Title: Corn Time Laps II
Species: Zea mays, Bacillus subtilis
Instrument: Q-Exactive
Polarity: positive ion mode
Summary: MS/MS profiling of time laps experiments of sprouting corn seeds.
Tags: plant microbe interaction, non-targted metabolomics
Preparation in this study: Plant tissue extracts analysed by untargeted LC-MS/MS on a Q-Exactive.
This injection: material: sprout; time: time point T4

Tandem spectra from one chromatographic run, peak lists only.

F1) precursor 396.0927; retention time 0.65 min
strong (>30%): 396.0919 231.0475
medium (5-30%): 219.0177 237.0281 185.0424 116.0708
weak (<5%): 368.0661 203.0524 98.9756 160.0372 128.9860 312.1642 224.0243

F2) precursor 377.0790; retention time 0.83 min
strong (>30%): 180.0292 152.0343
medium (5-30%): 198.0398 309.0850
weak (<5%): 96.0444 291.0746 85.0286 124.0395 81.0337 109.0285 377.0846

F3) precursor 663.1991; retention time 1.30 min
strong (>30%): 334.0895
medium (5-30%): 352.1015 189.0322 372.0863 130.0501 238.0719
weak (<5%): 138.0549 256.0816 208.0608

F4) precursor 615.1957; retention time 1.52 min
strong (>30%): 308.0952 307.0922 409.1544 571.2083 453.1429
medium (5-30%): 615.1965 350.0793 304.0749 196.0611 294.0918 127.0325 276.0708 275.0672 179.0485
weak (<5%): 162.0220 309.0930 322.0860 332.0680 197.0654 76.0218 391.1435 277.0672 180.0663 233.0594 412.4129 164.9011 231.0412 208.0629 155.0332 351.1052 374.2418 187.0508 307.1277 345.1278 292.7846 125.0169

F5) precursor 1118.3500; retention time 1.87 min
strong (>30%): 224.0555 242.0660 196.0606
medium (5-30%): 194.0448 166.0501 212.0556 181.0368 85.0285
weak (<5%): 145.0495 153.0547

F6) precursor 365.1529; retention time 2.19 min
strong (>30%): 265.0856 119.0492 120.0570
medium (5-30%): 91.0543 146.0361 291.0910
weak (<5%): 365.1485 247.0743 145.0285 219.0804

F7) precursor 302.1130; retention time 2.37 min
strong (>30%): 228.0770 270.0871
medium (5-30%): 302.1130
weak (<5%): 242.0924 121.0396

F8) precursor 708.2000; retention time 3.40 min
strong (>30%): 218.0849 413.0872 299.0548 446.0898 329.0650
medium (5-30%): 133.0315 327.0504 395.0779 500.1014 160.0793 315.0510 206.0853 104.0528 515.2613 112.0757 172.0784
weak (<5%): 367.0818 313.0331 357.0615 150.0586 353.0656 98.0599 144.0652 170.0804 339.0853 311.0553 85.0285 339.0500 312.8582 367.4073 692.3748

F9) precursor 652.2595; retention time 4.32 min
strong (>30%): 312.0496 652.2579
medium (5-30%): 577.2286 328.1010 523.2137 255.0293 201.0183 330.0600 379.1629 219.0291 268.0607 222.0558 346.0368 199.0391 492.7538 363.1833 441.7625 191.0165 497.7668 211.0388 294.0388 401.2146 231.2474
weak (<5%): 476.2147 81.1149 157.0298 213.0574 153.9572

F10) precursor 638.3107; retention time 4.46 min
strong (>30%): 638.3085 509.2648
medium (5-30%): 365.2101 278.0733
weak (<5%): 426.9091 545.2673 317.7298 424.4465 491.2502 245.0415 152.8163 157.1485 81.1077

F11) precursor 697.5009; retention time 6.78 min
strong (>30%): 697.5009
medium (5-30%): 329.2082 361.2353 417.2617
weak (<5%): 297.6987

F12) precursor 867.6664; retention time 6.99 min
strong (>30%): 362.1607 380.1701 316.1539
medium (5-30%): 288.1593 436.2329 272.1645 290.1749 344.1472 270.1490 244.1696 298.1433 334.1630 274.1426 242.1532 179.0699 300.1578 318.1706
weak (<5%): 140.9830 731.4565 151.0743 278.7700 229.0461 574.0287 233.8692 161.0597 250.0591

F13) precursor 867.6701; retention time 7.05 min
strong (>30%): 380.1713 362.1589 316.1532
medium (5-30%): 270.1478 298.1426 288.1600 290.1743 436.2312 334.1641 344.1496 272.1637 244.1689 242.1526 179.0703
weak (<5%): 154.9632 437.5016 253.9899 181.7789 243.1385 358.1083 105.0096
